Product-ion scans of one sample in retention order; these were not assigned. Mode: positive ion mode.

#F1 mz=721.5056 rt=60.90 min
m/z 706.1888 (I 61)
m/z 704.6500 (I 233)
m/z 703.7791 (I 259)
m/z 702.7191 (I 53)
m/z 675.7400 (I 134)
m/z 665.6650 (I 310)
m/z 663.6450 (I 53)
m/z 659.7642 (I 58)
m/z 645.6591 (I 50)
m/z 640.6828 (I 37)
m/z 635.6027 (I 57)
m/z 634.6707 (I 55)
m/z 631.8442 (I 58)
m/z 580.6148 (I 233)
m/z 578.1784 (I 36)
m/z 576.4182 (I 35)
m/z 567.5524 (I 35)
m/z 516.4297 (I 50)
m/z 495.1694 (I 87)
m/z 478.3984 (I 38)
m/z 473.3470 (I 30)
m/z 393.3325 (I 66)
m/z 372.2449 (I 44)
m/z 371.0915 (I 360)
m/z 229.1621 (I 47)
m/z 195.2253 (I 43)
m/z 185.1128 (I 212)
m/z 184.0315 (I 999)

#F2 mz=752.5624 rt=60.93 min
m/z 734.7274 (I 153)
m/z 709.6188 (I 999)
m/z 696.7732 (I 36)
m/z 695.7375 (I 36)
m/z 629.6763 (I 36)
m/z 611.7158 (I 76)
m/z 414.3232 (I 37)
m/z 392.3082 (I 653)
m/z 390.3115 (I 35)
m/z 389.3398 (I 86)
m/z 386.2506 (I 45)
m/z 364.3243 (I 161)
m/z 361.3169 (I 156)
m/z 186.0575 (I 56)
m/z 185.0729 (I 55)
m/z 184.0654 (I 157)

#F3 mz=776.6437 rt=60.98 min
m/z 733.5513 (I 257)
m/z 652.6683 (I 700)
m/z 635.6348 (I 35)
m/z 186.0809 (I 67)
m/z 185.0295 (I 195)
m/z 184.0435 (I 999)

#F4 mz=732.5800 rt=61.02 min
m/z 714.6670 (I 546)
m/z 713.8376 (I 46)
m/z 591.6011 (I 999)
m/z 420.3593 (I 108)
m/z 419.3531 (I 132)
m/z 418.3308 (I 68)
m/z 394.3324 (I 456)
m/z 393.3344 (I 743)
m/z 392.3386 (I 468)
m/z 391.3323 (I 37)
m/z 369.3510 (I 177)
m/z 368.3387 (I 234)
m/z 367.3419 (I 119)
m/z 366.2984 (I 413)
m/z 365.3018 (I 728)
m/z 364.3044 (I 512)
m/z 341.2990 (I 113)
m/z 340.3052 (I 187)
m/z 339.3499 (I 114)
m/z 184.0669 (I 207)

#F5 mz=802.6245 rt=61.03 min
m/z 784.7214 (I 39)
m/z 759.5446 (I 659)
m/z 679.6349 (I 48)
m/z 661.5960 (I 100)
m/z 414.2601 (I 46)
m/z 185.0357 (I 80)
m/z 184.0337 (I 999)

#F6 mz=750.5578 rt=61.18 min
m/z 732.7019 (I 39)
m/z 663.4748 (I 47)
m/z 626.6310 (I 313)
m/z 390.3000 (I 88)
m/z 364.2372 (I 73)
m/z 186.0274 (I 77)
m/z 185.0663 (I 319)
m/z 184.0536 (I 999)

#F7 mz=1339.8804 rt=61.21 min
m/z 1328.0446 (I 67)
m/z 1322.5874 (I 135)
m/z 1321.9475 (I 565)
m/z 1272.1167 (I 99)
m/z 1212.1837 (I 53)
m/z 1177.7583 (I 197)
m/z 1176.5291 (I 44)
m/z 1137.0314 (I 52)
m/z 1119.0543 (I 481)
m/z 1090.1034 (I 39)
m/z 1060.7411 (I 65)
m/z 1052.9083 (I 81)
m/z 1051.8423 (I 41)
m/z 1033.0057 (I 55)
m/z 982.8980 (I 54)
m/z 974.8851 (I 77)
m/z 971.7659 (I 47)
m/z 956.9503 (I 154)
m/z 872.7528 (I 44)
m/z 853.8893 (I 133)
m/z 835.9080 (I 69)
m/z 794.7480 (I 103)
m/z 788.7692 (I 43)
m/z 787.7303 (I 62)
m/z 774.7441 (I 999)
m/z 768.7404 (I 64)
m/z 767.9460 (I 69)
m/z 746.4357 (I 79)
m/z 737.1852 (I 170)
m/z 717.4520 (I 45)
m/z 644.1821 (I 57)
m/z 632.8356 (I 241)
m/z 629.4987 (I 46)
m/z 584.6066 (I 44)
m/z 554.6487 (I 41)
m/z 366.2460 (I 41)

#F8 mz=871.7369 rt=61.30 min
m/z 853.9116 (I 112)
m/z 836.5638 (I 38)
m/z 813.6760 (I 999)
m/z 812.6587 (I 553)
m/z 811.8152 (I 90)
m/z 689.7426 (I 58)
m/z 688.6677 (I 111)
m/z 687.6678 (I 31)
m/z 686.6830 (I 647)
m/z 685.7471 (I 67)
m/z 633.4734 (I 48)

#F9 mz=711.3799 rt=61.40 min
m/z 694.4884 (I 503)
m/z 693.8545 (I 343)
m/z 692.6373 (I 111)
m/z 655.5558 (I 87)
m/z 587.6509 (I 39)
m/z 565.6125 (I 62)
m/z 340.0182 (I 289)
m/z 337.3492 (I 999)
m/z 319.3420 (I 235)

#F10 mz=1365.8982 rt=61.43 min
m/z 1348.6039 (I 98)
m/z 1347.9503 (I 669)
m/z 1331.2369 (I 124)
m/z 1329.9448 (I 108)
m/z 1318.4397 (I 97)
m/z 1253.8572 (I 145)
m/z 1232.8861 (I 132)
m/z 1203.8843 (I 214)
m/z 1198.2219 (I 178)
m/z 1175.9629 (I 101)
m/z 1162.9254 (I 274)
m/z 1161.9244 (I 622)
m/z 1161.0050 (I 187)
m/z 1144.9576 (I 200)
m/z 1095.7858 (I 186)
m/z 1082.9739 (I 100)
m/z 1026.5950 (I 148)
m/z 1000.9272 (I 319)
m/z 999.8485 (I 999)
m/z 998.8344 (I 285)
m/z 997.8348 (I 452)
m/z 982.8981 (I 125)
m/z 971.5355 (I 96)
m/z 881.6685 (I 109)
m/z 872.8760 (I 105)
m/z 871.7281 (I 433)
m/z 870.8218 (I 170)
m/z 869.8824 (I 185)
m/z 814.7629 (I 234)
m/z 800.6411 (I 621)
m/z 799.6968 (I 265)
m/z 798.6182 (I 219)
m/z 776.8359 (I 97)
m/z 775.9346 (I 169)
m/z 491.1447 (I 114)
m/z 397.4342 (I 111)

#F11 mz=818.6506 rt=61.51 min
m/z 800.7656 (I 34)
m/z 759.6097 (I 49)
m/z 633.6362 (I 178)
m/z 432.3431 (I 47)
m/z 186.0587 (I 90)
m/z 185.0457 (I 244)
m/z 184.0645 (I 999)

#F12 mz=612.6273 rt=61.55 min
m/z 595.4991 (I 92)
m/z 594.6672 (I 999)
m/z 593.7052 (I 36)
m/z 578.7404 (I 68)
m/z 576.6223 (I 37)
m/z 566.6498 (I 166)
m/z 556.4566 (I 38)
m/z 552.6157 (I 150)
m/z 550.6020 (I 49)
m/z 538.5988 (I 108)
m/z 534.6425 (I 35)
m/z 524.5869 (I 94)
m/z 520.6165 (I 35)
m/z 510.5646 (I 103)
m/z 506.7404 (I 34)
m/z 496.5421 (I 73)
m/z 482.5312 (I 62)
m/z 468.5316 (I 98)
m/z 464.5591 (I 43)
m/z 454.5363 (I 118)
m/z 440.4644 (I 75)
m/z 426.4597 (I 129)
m/z 412.4554 (I 47)
m/z 398.4684 (I 61)
m/z 380.4540 (I 55)
m/z 357.0750 (I 47)
m/z 356.1702 (I 51)
m/z 355.0898 (I 63)
m/z 352.4231 (I 130)
m/z 340.4072 (I 39)
m/z 312.3581 (I 42)
m/z 299.3553 (I 32)
m/z 296.3555 (I 103)
m/z 284.3128 (I 36)
m/z 268.2981 (I 35)
m/z 256.2802 (I 35)

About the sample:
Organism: Homo sapiens
Acquired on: LTQ Orbitrap Velos
Material: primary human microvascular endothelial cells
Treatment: icMERS-CoV infection
Method: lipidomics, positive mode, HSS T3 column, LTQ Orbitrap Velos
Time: 24 h
Extract: MPLEx chloroform phase (lipids)
Title: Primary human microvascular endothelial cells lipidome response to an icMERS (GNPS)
